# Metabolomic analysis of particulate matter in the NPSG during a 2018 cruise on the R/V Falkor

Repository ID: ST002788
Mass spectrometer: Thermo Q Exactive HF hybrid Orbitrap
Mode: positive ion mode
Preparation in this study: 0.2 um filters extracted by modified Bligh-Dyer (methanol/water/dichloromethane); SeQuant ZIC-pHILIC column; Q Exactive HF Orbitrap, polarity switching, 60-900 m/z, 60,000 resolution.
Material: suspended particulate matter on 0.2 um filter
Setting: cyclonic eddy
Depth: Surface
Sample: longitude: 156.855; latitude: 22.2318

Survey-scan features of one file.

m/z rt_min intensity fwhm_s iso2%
391.284 8.01 6.3e4 49 -
221.117 8.01 6.2e4 15 -
168.044 8.01 5.4e4 39 -
115.087 8.01 5.0e4 8 -
221.154 8.01 4.8e4 15 -
88.040 8.02 4.3e4 6 -
71.050 8.02 4.0e4 11 -
101.079 8.02 3.9e4 7 -
151.042 8.05 2.3e5 18 -
241.954 8.08 9.3e4 36 -
240.023 8.08 8.7e4 28 -
251.933 8.08 7.8e4 30 -
151.061 8.08 7.5e4 15 -
200.994 8.08 6.7e4 32 -
300.180 8.08 5.2e4 18 -
202.931 8.08 5.1e4 9 -
239.957 8.10 2.6e5 42 -
196.933 8.10 6.3e4 23 -
199.133 8.10 5.6e4 10 -
242.021 8.10 5.6e4 16 -
290.269 8.10 5.2e4 6 -
159.117 8.10 4.7e4 16 -
61.011 8.12 8.8e4 6 -
198.930 8.12 8.1e4 44 -
335.877 8.12 6.8e4 33 -
798.968 8.12 6.3e4 6 -
111.067 8.12 5.4e4 28 -
259.987 8.13 7.2e4 52 -
212.020 8.13 5.1e4 7 -
134.933 8.15 8.8e4 6 -
265.143 8.15 5.8e4 13 -
94.546 8.16 2.4e5 11 -
116.985 8.16 6.1e4 7 -
153.127 8.16 5.9e4 17 -
62.019 8.18 1.6e5 7 -
149.132 8.18 7.2e4 85 -
185.153 8.18 5.7e4 19 -
280.176 8.18 4.8e4 8 -
182.081 8.19 2.1e5 53 -
88.022 8.19 8.9e4 20 -
135.007 8.19 7.1e4 11 -
209.154 8.19 6.4e4 15 -
87.045 8.21 5.7e4 6 -
222.149 8.21 5.1e4 5 -
120.024 8.22 1.5e5 18 -
333.879 8.22 8.2e4 27 -
172.181 8.22 6.0e4 17 -
184.097 8.22 5.8e4 6 -
180.073 8.22 4.8e4 10 -
157.170 8.24 1.9e5 36 -
73.029 8.24 1.8e5 12 -
114.055 8.24 1.5e5 21 -
182.059 8.24 9.6e4 14 -
257.990 8.24 9.6e4 29 -
227.326 8.24 7.7e4 41 -
241.155 8.24 7.0e4 14 -
80.948 8.24 5.3e4 10 -
758.014 8.24 4.8e4 7 -
127.076 8.25 1.2e5 41 -
490.004 8.25 7.4e4 26 -
65.023 8.25 6.9e4 17 -
134.901 8.25 6.1e4 9 -
134.643 8.27 2.5e5 20 -
135.454 8.27 2.3e5 18 -
61.011 8.27 1.7e5 16 -
62.019 8.27 1.6e5 10 -
172.133 8.27 6.6e4 12 -
751.024 8.27 5.2e4 6 -
227.933 8.27 5.0e4 11 -
88.040 8.27 4.8e4 11 -
753.022 8.28 2.3e5 37 -
135.163 8.28 1.1e5 18 -
249.936 8.28 7.1e4 7 -
91.055 8.30 1.7e5 42 -
73.029 8.30 1.5e5 6 -
316.176 8.30 7.4e4 19 -
250.907 8.30 4.9e4 19 -
94.546 8.33 2.6e5 22 -
95.049 8.33 5.7e4 6 -
492.001 8.33 5.2e4 11 -
126.091 8.33 4.3e4 8 -
198.965 8.36 9.3e4 65 -
100.040 8.36 6.6e4 20 -
302.160 8.36 6.1e4 36 -
73.065 8.36 5.6e4 22 -
277.953 8.36 5.6e4 7 -
306.155 8.36 4.9e4 12 -
83.050 8.36 4.3e4 9 -
130.069 8.38 1.4e5 16 -
382.000 8.38 1.1e5 41 -
735.042 8.38 7.4e4 37 -
216.123 8.38 6.0e4 16 -
737.039 8.38 5.4e4 5 -
163.075 8.38 5.3e4 18 -
152.057 8.39 2.4e5 4 -
113.108 8.39 1.8e5 8 -
763.007 8.39 1.6e5 38 -
716.025 8.39 1.2e5 50 -
225.123 8.39 1.1e5 18 -
140.082 8.39 1.0e5 159 -
147.047 8.39 9.7e4 17 -
167.154 8.39 9.3e4 23 -
148.097 8.39 9.2e4 17 -
226.144 8.39 8.4e4 10 -
225.207 8.39 7.7e4 20 -
223.133 8.39 7.6e4 35 -
135.117 8.39 7.4e4 24 -
215.092 8.39 6.4e4 7 -
114.987 8.39 6.1e4 24 -
268.154 8.39 6.1e4 19 -
325.201 8.39 6.1e4 7 -
765.005 8.39 5.9e4 23 -
290.269 8.39 5.8e4 33 -
211.096 8.39 5.5e4 15 -
364.196 8.39 5.4e4 9 -
240.123 8.39 4.8e4 11 -
273.133 8.39 4.4e4 10 -
242.223 8.41 1.5e5 16 -
200.962 8.41 8.1e4 70 -
164.107 8.42 5.4e4 12 -
383.997 8.44 1.1e5 41 -
720.019 8.44 1.0e5 65 -
303.155 8.44 8.6e4 12 -
222.991 8.44 7.4e4 45 -
115.123 8.44 4.9e4 6 -
225.148 8.44 4.2e4 5 -
222.116 8.45 9.0e4 33 -
125.082 8.47 1.8e5 54 -
575.034 8.47 9.2e4 31 -
100.112 8.47 4.4e4 30 -
135.080 8.48 6.1e4 22 -
199.133 8.48 4.0e4 10 -
94.546 8.50 2.3e5 23 -
151.042 8.50 1.7e5 22 -
576.032 8.50 8.0e4 25 -
152.082 8.50 5.4e4 8 -
165.127 8.50 3.7e4 7 -
736.040 8.51 8.6e4 31 -
574.035 8.51 6.4e4 26 -
269.175 8.53 4.4e4 23 -
143.154 8.55 8.0e4 30 -
96.081 8.55 4.9e4 19 -
215.164 8.55 4.7e4 5 -
290.196 8.56 5.0e4 5 -
116.985 8.56 4.8e4 9 -
246.134 8.56 4.3e4 6 -
60.058 8.56 3.7e4 5 -
722.015 8.61 6.5e4 66 -
257.990 8.62 6.0e4 8 -
350.217 8.62 4.2e4 9 -
105.091 8.64 7.2e4 67 -
734.043 8.64 6.6e4 22 -
737.039 8.64 6.0e4 21 -
265.177 8.65 4.3e4 7 -
249.185 8.65 4.0e4 6 -
316.175 8.65 3.8e4 8 -
357.165 8.67 1.6e5 25 -
211.097 8.67 4.0e4 7 -
165.961 8.67 3.9e4 4 -
72.081 8.70 1.4e5 11 -
218.139 8.70 4.4e4 7 -
187.108 8.73 6.7e4 28 -
171.065 8.73 4.7e4 6 -
272.134 8.73 4.3e4 10 -
195.076 8.75 8.5e4 21 -
105.045 8.75 5.4e4 8 -
97.040 8.75 4.8e4 40 -
128.071 8.75 4.1e4 14 -
96.045 8.75 3.7e4 6 -
241.107 8.76 4.9e4 11 -
159.076 8.78 2.4e5 22 -
343.005 8.78 6.2e4 56 -
172.181 8.78 4.0e4 7 -
265.929 8.79 5.2e4 43 -
311.185 8.79 4.9e4 14 -
106.065 8.79 4.1e4 6 -
301.906 8.79 3.6e4 16 -
598.023 8.81 3.7e4 10 -
87.045 8.82 2.7e5 14 -
145.061 8.82 4.8e4 9 -
208.984 8.82 4.5e4 12 -
73.065 8.82 4.4e4 14 -
148.097 8.84 6.0e4 29 -
345.003 8.84 5.1e4 32 -
129.139 8.84 4.9e4 13 -
215.093 8.84 4.8e4 13 -
196.097 8.84 3.9e4 7 -
218.139 8.84 3.7e4 5 -
718.021 8.85 1.3e5 54 -
266.160 8.85 6.8e4 15 -
714.029 8.85 5.9e4 41 -
163.079 8.85 4.4e4 7 -
126.066 8.85 3.6e4 11 -
228.159 8.87 5.0e4 30 -
186.971 8.87 4.6e4 14 -
147.100 8.92 2.0e5 19 -
94.546 8.93 2.4e5 18 -
267.159 8.93 3.9e4 18 -
290.143 8.96 8.8e4 18 -
343.042 8.96 6.0e4 48 -
